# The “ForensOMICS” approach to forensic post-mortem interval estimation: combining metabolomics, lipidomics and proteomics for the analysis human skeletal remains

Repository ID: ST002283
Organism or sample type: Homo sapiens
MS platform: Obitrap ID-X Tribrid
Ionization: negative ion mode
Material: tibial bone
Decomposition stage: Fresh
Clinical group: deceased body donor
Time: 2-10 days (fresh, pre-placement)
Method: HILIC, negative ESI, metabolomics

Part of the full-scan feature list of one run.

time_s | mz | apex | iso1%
113 | 608.458 | 3.5e4 | -
113 | 388.251 | 2.9e4 | -
114 | 361.165 | 1.3e5 | 25
114 | 397.224 | 8.6e4 | 33
114 | 643.399 | 5.1e4 | -
114 | 485.276 | 4.0e4 | -
114 | 801.092 | 3.4e4 | -
114 | 697.067 | 3.2e4 | -
115 | 741.585 | 1.2e5 | 50
115 | 594.362 | 1.2e5 | 47
115 | 361.203 | 8.9e4 | 20
115 | 613.105 | 8.0e4 | 88
115 | 699.539 | 7.4e4 | -
115 | 589.444 | 6.4e4 | 35
115 | 733.105 | 5.1e4 | -
115 | 436.316 | 5.0e4 | -
115 | 729.495 | 4.8e4 | -
115 | 415.288 | 4.5e4 | -
115 | 737.558 | 4.1e4 | -
115 | 885.054 | 4.0e4 | -
115 | 980.975 | 3.5e4 | -
115 | 379.228 | 3.2e4 | -
115 | 665.475 | 3.1e4 | -
115 | 591.460 | 1.5e5 | 35
115 | 545.118 | 1.1e5 | 22
115 | 477.131 | 1.1e5 | 23
115 | 627.499 | 1.0e5 | 58
115 | 651.373 | 1.0e5 | 36
115 | 645.417 | 7.2e4 | -
115 | 765.585 | 6.9e4 | 57
115 | 681.092 | 6.8e4 | -
115 | 673.355 | 5.8e4 | -
115 | 771.542 | 5.7e4 | -
115 | 631.454 | 5.5e4 | -
115 | 395.151 | 4.9e4 | -
115 | 624.319 | 4.9e4 | 61
115 | 723.540 | 4.7e4 | 57
115 | 772.545 | 4.7e4 | -
115 | 817.067 | 4.1e4 | -
115 | 491.323 | 3.4e4 | -
